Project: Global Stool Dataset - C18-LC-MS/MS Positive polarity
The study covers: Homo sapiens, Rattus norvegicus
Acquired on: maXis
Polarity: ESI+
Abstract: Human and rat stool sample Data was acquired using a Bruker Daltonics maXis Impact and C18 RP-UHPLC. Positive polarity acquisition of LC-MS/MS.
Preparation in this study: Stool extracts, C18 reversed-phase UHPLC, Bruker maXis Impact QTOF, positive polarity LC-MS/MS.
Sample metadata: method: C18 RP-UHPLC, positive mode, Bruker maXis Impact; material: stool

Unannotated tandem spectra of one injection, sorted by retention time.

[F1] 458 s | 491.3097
strong (>30%): 149.099 165.093 180.105 183.115 217.127 491.313
medium (5-30%): 119.086 121.104 123.084 123.115 133.105 135.120 143.083 145.102 147.124 151.076 151.109 161.136 166.098 177.167 187.092 205.124 205.171 213.132 219.112 235.133 235.176 240.119 243.138 253.147 261.148 273.228 345.189 437.325 473.299 489.292

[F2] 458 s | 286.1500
strong (>30%): 135.047 143.052 201.059
medium (5-30%): 115.057 151.102 159.048 171.048 173.063 202.062 286.149
weak (<5%): 112.078 116.060 136.050 144.054 172.050

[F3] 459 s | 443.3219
strong (>30%): 151.078 191.110
medium (5-30%): 107.088 133.104 135.121 137.133 139.073 145.105 149.098 149.131 152.081 157.105 159.122 161.134 168.105 171.112 177.094 177.166 180.102 181.112 189.096 192.111 201.131 209.091 209.138 229.129 233.149 237.170 243.129 243.222 245.195 266.147 269.196 369.240 425.309 429.313

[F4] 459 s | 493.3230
strong (>30%): 149.099 165.093 491.309 493.324
medium (5-30%): 93.072 105.074 119.088 125.099 141.061 147.115 149.134 150.096 151.114 157.101 161.100 161.132 163.115 166.098 168.108 177.098 179.073 180.104 185.095 191.109 191.147 195.121 197.134 201.124 203.107 223.151 227.119 247.178 275.203 283.193 289.223 293.190

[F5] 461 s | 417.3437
strong (>30%): 105.072 107.089 109.103 117.071 119.088 121.104 125.098 129.074 131.088 133.102 135.121 143.087 145.105 147.119 161.100 161.134 169.104 173.096 173.134 175.149 187.152 197.139 199.147 201.166 211.154 215.182 239.181 251.183 253.196 255.216 273.227 287.242 381.322 399.335
medium (5-30%): 93.073 243.215

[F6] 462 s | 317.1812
strong (>30%): 133.067 179.073 317.182
medium (5-30%): 105.071 134.074 135.080 151.078 161.062 162.071 163.077 180.077 219.106 299.168
weak (<5%): 117.069 118.045 119.087 123.082 123.117 133.096 139.115 145.105 147.083 147.122 149.061 152.078 160.091 160.122 161.102 173.066 175.083 175.113 199.112 201.092 203.074 217.168 256.076

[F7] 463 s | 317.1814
strong (>30%): 133.067 179.074 317.181
medium (5-30%): 91.055 103.058 105.073 119.090 133.101 134.076 135.082 151.078 161.062 162.070 163.075 175.115 180.076 181.079 219.104 299.169 315.087
weak (<5%): 106.074 107.087 109.104 119.053 131.087 145.068 147.081 149.097 157.102 161.099 173.100 174.109 189.132 220.107 221.113 256.081

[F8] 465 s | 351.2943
strong (>30%): 351.295
medium (5-30%): 91.056 93.087 95.088 105.073 106.072 117.071 117.916 121.073 121.110 126.055 131.088 139.038 141.068 142.081 147.123 149.136 152.072 157.103 161.084 165.131 175.155 179.073 179.152 181.096 185.094 189.153 191.074 204.110 219.105 252.124 253.151 283.148 296.157 317.179 318.174

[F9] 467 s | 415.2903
strong (>30%): 135.119 147.119 161.134 357.285 358.289 415.291
medium (5-30%): 105.073 107.087 109.102 119.089 121.103 133.103 145.105 149.136 159.120 163.150 171.123 173.135 175.152 187.151 189.165 195.142 201.166 211.151 215.183 221.156 225.165 229.163 229.199 235.173 243.184 247.171 249.191 261.188 339.276 413.268

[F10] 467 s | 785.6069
strong (>30%): 357.286
medium (5-30%): 339.274 358.289 375.296
weak (<5%): 135.119 147.120 161.136 175.152 195.140 221.156 243.215 247.175 261.189 321.262 340.278 359.292 376.300

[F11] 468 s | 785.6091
strong (>30%): 357.286 358.290
medium (5-30%): 339.274 375.297
weak (<5%): 135.120 147.120 149.135 161.135 175.150 207.142 215.183 221.157 235.175 243.215 247.173 249.188 261.188 321.264 340.277 359.291 376.301

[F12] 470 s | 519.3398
strong (>30%): 517.323 519.337
medium (5-30%): 95.879 130.167 131.084 135.117 141.072 145.899 150.096 157.104 162.052 177.092 179.109 180.104 187.151 189.096 193.065 213.172 219.144 220.141 221.156 235.142 237.127 243.144 245.157 261.144 266.208 275.174 289.188 355.264 396.219 431.254 447.244 449.261 501.330 502.330

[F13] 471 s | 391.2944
strong (>30%): 145.104 309.264 355.271
medium (5-30%): 105.072 107.088 109.104 119.088 121.103 131.088 133.104 135.119 146.108 147.119 149.135 157.104 159.120 161.135 163.151 171.120 173.135 185.136 187.151 199.152 201.167 213.168 215.184 227.147 227.184 245.158 310.267 319.247 327.273 337.259 356.274 373.282
weak (<5%): 259.174

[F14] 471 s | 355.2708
strong (>30%): 145.103 147.120 149.135 309.262 355.269
medium (5-30%): 105.071 107.088 109.104 119.088 121.104 133.103 135.083 135.121 143.088 146.110 150.138 157.104 159.123 161.135 169.102 171.118 173.135 183.120 185.135 187.152 189.172 191.150 199.150 201.169 213.166 215.181 225.171 227.182 247.173 310.265 337.264

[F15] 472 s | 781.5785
strong (>30%): 309.265 355.272 373.283 391.294
medium (5-30%): 310.267 337.260 356.274 374.285 392.296
weak (<5%): 145.104 215.183 245.159 319.249 327.274 338.263 357.277 375.287

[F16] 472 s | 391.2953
strong (>30%): 145.104 309.265 355.271
medium (5-30%): 105.072 107.088 109.104 119.088 121.104 131.088 133.104 135.119 146.107 147.119 149.136 157.104 159.120 161.136 171.120 173.135 175.151 185.136 187.152 199.152 201.168 213.167 215.184 225.168 227.147 227.184 245.157 259.174 310.267 319.249 337.260 356.274 373.282

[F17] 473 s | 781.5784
strong (>30%): 309.264 355.271 373.282 391.292
medium (5-30%): 145.104 310.267 337.260 338.262 356.274 374.285 392.296
weak (<5%): 149.135 215.183 245.159 259.174 319.247 327.275 357.277 375.288

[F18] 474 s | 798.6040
strong (>30%): 355.270 373.281 391.293 413.274
medium (5-30%): 180.104 309.264 310.267 337.259 356.273 374.285 392.297 393.301 408.318 409.183
weak (<5%): 155.072 161.137 168.106 175.112 213.174 295.244 299.140 319.245 327.274 355.344 357.279 387.206 389.280 401.755 409.236 410.194 411.272 414.282 431.288 451.218 605.410 606.412

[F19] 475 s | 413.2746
strong (>30%): 413.276
medium (5-30%): 161.134 357.283
weak (<5%): 95.051 95.091 117.072 119.088 133.104 135.084 135.118 137.062 145.105 149.095 151.078 155.086 157.104 159.118 163.111 167.070 171.123 180.105 181.127 191.111 197.143 215.181 217.123 227.146 253.200 267.186 269.194 271.215 317.253 358.292 360.237 397.315 411.264

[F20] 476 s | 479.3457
strong (>30%): 149.099 189.130
medium (5-30%): 107.090 109.104 119.087 131.089 145.104 149.061 150.102 159.084 161.098 161.137 163.117 163.150 165.095 169.106 175.116 185.134 189.095 203.110 203.145 213.172 225.160 227.187 229.123 231.143 231.178 255.222 289.161 302.219 313.230 315.229 353.253 383.264 477.287 479.344

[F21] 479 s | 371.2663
strong (>30%): 145.104 147.120 325.258
medium (5-30%): 91.058 105.073 107.089 109.105 119.088 131.088 133.103 148.121 157.105 159.120 161.136 171.119 173.136 174.142 175.150 183.118 185.135 197.135 199.151 200.157 201.165 209.137 211.152 213.165 229.161 245.156 265.200 293.230 307.244 326.257 335.242 353.252 355.277

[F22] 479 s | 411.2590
strong (>30%): 411.259
weak (<5%): 97.068 109.069 119.090 125.073 133.113 143.116 145.104 147.120 149.133 155.073 156.076 157.102 161.139 176.143 191.109 201.163 203.113 211.152 215.184 216.190 227.147 241.126 247.174 251.188 285.174 306.125 332.377 337.257 350.167 355.273 356.268 357.289 395.300 396.310 409.214

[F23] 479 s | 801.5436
strong (>30%): 411.260
medium (5-30%): 412.263 413.274 414.277

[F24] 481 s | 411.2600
strong (>30%): 411.258
medium (5-30%): 395.306
weak (<5%): 86.025 107.084 109.105 119.089 121.096 125.117 131.084 133.102 135.120 143.087 145.104 147.119 149.098 149.134 151.077 155.072 157.101 161.136 175.117 197.139 199.150 213.168 215.183 229.166 247.174 255.178 275.169 299.199 309.266 310.264 337.260 355.271 356.262 374.273

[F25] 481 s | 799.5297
strong (>30%): 411.259
medium (5-30%): 391.296 412.263 413.274 414.279
weak (<5%): 371.266 372.265 373.281 389.279 429.274

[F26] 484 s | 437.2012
strong (>30%): 437.201
medium (5-30%): 109.104 111.082 115.070 119.090 121.064 121.106 133.104 135.120 141.097 145.103 147.079 153.089 155.069 157.101 165.093 166.097 171.119 173.134 180.104 189.126 201.139 201.167 211.159 213.160 215.182 242.158 255.133 259.098 265.185 273.215 309.258 374.265 377.272 381.309 399.333

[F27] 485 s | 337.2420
strong (>30%): 337.243
medium (5-30%): 70.029 95.092 97.068 105.876 128.991 131.088 133.102 159.127 161.160 164.855 169.103 172.990 173.131 177.095 180.098 185.145 186.105 193.167 194.981 199.026 200.119 202.103 206.135 209.155 211.085 224.080 225.199 229.126 240.179 240.975 254.087 256.163 286.255 297.245 303.176

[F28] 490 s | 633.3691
strong (>30%): 633.368
medium (5-30%): 105.073 107.089 117.073 119.089 121.100 130.066 130.089 131.090 135.119 137.068 137.092 144.103 155.071 157.050 157.100 159.118 161.134 163.114 163.155 164.038 169.106 171.117 175.154 180.106 183.067 183.103 187.121 274.114 293.191 359.222 411.261 470.330 504.334 591.379 631.391

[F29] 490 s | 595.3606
strong (>30%): 180.104
medium (5-30%): 181.108 208.061 303.174 305.187 344.179 345.185 470.271 593.369 595.355
weak (<5%): 83.985 125.099 126.094 160.134 161.136 162.055 189.127 190.048 197.138 231.174 266.150 297.132 297.235 309.266 343.175 345.240 346.195 347.194 355.257 385.208 413.296 468.258 471.276 472.264 593.333 593.408

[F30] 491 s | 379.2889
strong (>30%): 379.288
medium (5-30%): 95.049 105.071 109.031 121.031 127.071 129.106 130.081 133.102 135.120 143.091 145.098 153.060 155.073 159.118 161.100 173.093 176.135 177.161 181.109 187.123 191.021 192.061 193.129 203.118 204.191 209.100 215.180 216.117 244.163 255.206 286.205 314.196 323.278 324.147 341.288

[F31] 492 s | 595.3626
strong (>30%): 180.105
medium (5-30%): 181.105 257.165 303.173 305.192 345.187 470.272 471.270 593.371 595.359
weak (<5%): 95.069 120.086 127.110 138.091 162.055 173.094 175.147 181.135 190.050 191.051 208.062 258.167 272.731 293.189 300.179 304.176 313.233 337.196 344.191 346.198 355.276 356.272 387.203 592.357 593.328 593.411

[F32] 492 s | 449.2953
strong (>30%): 137.061 139.052 159.121 177.095 191.109 241.199 447.281 447.361 449.293
medium (5-30%): 109.106 117.072 119.088 121.105 131.091 135.120 143.087 145.105 146.111 147.121 149.095 151.076 161.101 162.097 163.079 169.101 175.118 175.150 187.108 193.129 201.172 231.181 233.156 297.217 371.267 381.319 415.319

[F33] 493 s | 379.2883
strong (>30%): 155.072 379.288
medium (5-30%): 91.057 95.051 103.050 105.074 107.089 119.087 121.081 127.048 127.079 134.103 135.126 139.115 143.087 145.107 149.105 156.076 159.121 164.029 173.137 181.104 185.130 187.153 199.151 201.166 205.098 226.170 228.126 251.183 261.176 330.134 344.233 359.292 364.200 377.260

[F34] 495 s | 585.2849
strong (>30%): 155.073 173.080 583.301
medium (5-30%): 95.054 127.079 141.058 141.129 143.097 151.077 156.076 157.101 159.140 163.116 174.093 180.102 187.153 191.095 211.103 251.128 251.178 273.192 293.182 297.123 304.180 315.229 357.664 362.173 395.257 423.293 456.167 462.207 499.334 568.329 569.344 583.377 585.290

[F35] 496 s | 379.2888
strong (>30%): 379.290
medium (5-30%): 95.058 99.047 120.090 125.062 128.060 133.102 135.084 143.094 146.108 148.044 155.072 159.065 161.054 167.085 173.091 192.913 201.164 203.186 215.185 223.185 234.122 247.148 262.199 263.191 274.158 284.244 301.191 313.061 315.210 333.752 341.291 351.265 359.303 359.403 377.274

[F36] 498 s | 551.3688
strong (>30%): 136.114 180.105 259.184
medium (5-30%): 124.076 137.117 181.110 260.186 300.194 301.196 305.186 426.282 427.281 549.370
weak (<5%): 121.093 126.092 134.098 138.096 138.116 145.103 155.089 160.083 162.092 173.130 182.111 185.141 203.142 220.115 289.193 299.181 303.175 304.175 306.187 327.197 347.207 425.269 549.302

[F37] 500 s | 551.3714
strong (>30%): 136.115 180.106 259.184
medium (5-30%): 124.076 126.095 134.099 137.117 181.108 260.188 299.173 301.195 305.192 315.173 426.285 427.282 549.384
weak (<5%): 120.082 135.083 149.098 160.084 161.101 163.146 167.089 173.100 180.143 197.141 199.151 253.206 261.211 300.189 303.172 412.200 450.225 479.329 549.339 551.367

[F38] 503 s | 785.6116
strong (>30%): 357.290 358.290
medium (5-30%): 195.141 215.183 243.215 321.263 339.274 340.277 359.292 375.296
weak (<5%): 135.119 147.119 149.135 161.135 163.151 175.151 181.125 189.167 201.167 203.182 207.141 221.157 229.198 235.173 247.173 261.188 275.205 357.906 373.279 376.299

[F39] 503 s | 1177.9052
strong (>30%): 357.289 358.290 375.297
medium (5-30%): 339.274 359.292 376.299 785.609 786.611
weak (<5%): 340.278 357.906 393.306 767.597 768.599 787.612

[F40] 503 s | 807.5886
strong (>30%): 415.290
medium (5-30%): 357.283 413.273 416.293 417.294 433.300
weak (<5%): 358.287 414.276 434.304
